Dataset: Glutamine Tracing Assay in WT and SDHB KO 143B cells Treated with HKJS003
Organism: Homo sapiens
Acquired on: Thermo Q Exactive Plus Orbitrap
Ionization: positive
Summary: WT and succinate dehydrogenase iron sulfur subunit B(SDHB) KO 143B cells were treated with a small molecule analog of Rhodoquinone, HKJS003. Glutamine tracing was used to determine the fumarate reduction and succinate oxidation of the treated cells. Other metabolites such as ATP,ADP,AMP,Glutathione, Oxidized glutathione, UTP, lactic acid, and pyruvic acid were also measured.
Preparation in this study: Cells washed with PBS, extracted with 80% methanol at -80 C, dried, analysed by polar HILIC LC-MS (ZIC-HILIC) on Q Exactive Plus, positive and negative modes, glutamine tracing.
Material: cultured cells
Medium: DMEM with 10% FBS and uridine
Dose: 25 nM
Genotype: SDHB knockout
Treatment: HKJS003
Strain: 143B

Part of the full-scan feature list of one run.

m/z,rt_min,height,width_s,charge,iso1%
236.150,7.56,4.5e4,9,-,-
759.222,7.56,3.8e4,46,-,-
74.091,7.56,3.0e4,16,-,-
97.085,7.56,2.7e4,13,-,-
87.056,7.56,2.7e4,9,-,-
450.048,7.58,1.6e5,10,-,-
495.063,7.58,1.3e5,13,-,-
721.055,7.58,8.9e4,13,-,-
181.038,7.58,8.9e4,10,-,-
607.061,7.58,8.1e4,13,-,-
605.063,7.58,6.9e4,12,-,-
447.052,7.58,5.9e4,6,-,-
658.066,7.58,5.7e4,10,-,-
603.066,7.58,5.6e4,9,-,-
79.229,7.58,5.5e4,10,-,-
609.057,7.58,4.1e4,10,-,-
79.451,7.58,3.9e4,9,-,-
743.095,7.58,3.6e4,9,-,-
739.101,7.58,3.5e4,22,-,-
501.054,7.60,3.9e5,13,-,-
497.060,7.60,3.7e5,13,-,-
336.053,7.60,3.7e5,13,-,-
448.051,7.60,3.6e5,13,-,-
285.047,7.60,2.7e5,13,-,-
177.044,7.60,2.6e5,13,-,-
179.041,7.60,2.4e5,14,-,-
393.051,7.60,2.1e5,12,-,-
503.051,7.60,2.1e5,10,-,-
342.044,7.60,2.1e5,13,-,-
442.060,7.60,2.0e5,12,-,-
391.054,7.60,2.0e5,13,-,-
287.044,7.60,1.7e5,13,-,-
283.050,7.60,1.5e5,13,-,-
313.108,7.60,1.5e5,23,-,-
707.076,7.60,1.4e5,12,-,-
395.048,7.60,1.2e5,13,-,-
552.060,7.60,9.8e4,13,-,-
660.063,7.60,6.9e4,10,-,-
553.059,7.60,6.4e4,16,-,-
344.041,7.60,6.1e4,12,-,-
163.071,7.60,5.7e4,13,-,-
662.061,7.60,5.3e4,12,-,-
452.045,7.60,5.1e4,9,-,-
289.041,7.60,4.9e4,12,-,-
550.063,7.60,4.6e4,10,-,-
129.055,7.60,4.4e4,12,-,-
741.098,7.60,4.2e4,19,-,-
327.124,7.60,4.1e4,9,-,-
231.098,7.60,4.1e4,17,-,-
556.055,7.60,4.0e4,10,-,-
230.046,7.60,3.9e4,7,-,-
232.044,7.60,3.4e4,9,-,-
251.201,7.60,3.3e4,16,-,-
656.070,7.60,3.3e4,6,-,-
686.202,7.60,3.1e4,25,-,-
389.056,7.63,9.9e4,12,-,-
554.057,7.63,6.9e4,14,-,-
505.048,7.63,6.6e4,10,-,-
105.045,7.63,6.5e4,13,-,-
241.130,7.63,6.4e4,16,-,-
322.107,7.63,5.3e4,10,-,-
397.044,7.63,3.7e4,9,-,-
154.980,7.63,3.6e4,12,-,-
311.101,7.63,3.0e4,10,-,-
308.091,7.65,1.9e5,20,-,-
178.071,7.65,9.1e4,12,-,-
309.088,7.65,5.2e4,19,-,-
196.007,7.65,4.6e4,19,-,-
168.123,7.65,3.8e4,27,-,-
152.983,7.65,2.9e4,9,-,-
153.077,7.65,2.8e4,10,-,-
274.092,7.68,4.2e5,13,1,12
239.139,7.68,4.0e5,26,1,13
252.108,7.68,2.9e5,9,-,-
136.079,7.68,1.3e5,19,-,-
214.099,7.68,1.2e5,27,-,-
253.105,7.68,1.0e5,7,-,-
302.071,7.68,8.1e4,6,-,-
288.153,7.68,7.6e4,17,-,-
137.071,7.68,4.9e4,25,-,-
234.097,7.68,4.9e4,12,-,-
194.010,7.68,4.4e4,22,-,-
142.159,7.68,3.7e4,22,-,-
297.242,7.68,3.4e4,25,-,-
81.070,7.68,3.3e4,39,-,-
210.089,7.68,3.2e4,6,-,-
196.133,7.68,2.7e4,13,-,-
271.146,7.70,1.1e5,16,-,-
213.094,7.70,7.4e4,30,-,-
174.088,7.70,7.3e4,14,-,-
172.146,7.70,3.9e4,13,-,-
383.218,7.70,3.8e4,22,-,-
230.114,7.70,3.6e4,7,-,-
134.072,7.70,2.9e4,10,-,-
114.092,7.73,4.5e5,111,-,-
191.103,7.73,1.6e5,12,-,-
349.118,7.73,1.3e5,14,-,-
271.133,7.73,1.1e5,14,-,-
118.069,7.73,1.1e5,14,-,-
284.197,7.73,1.0e5,17,-,-
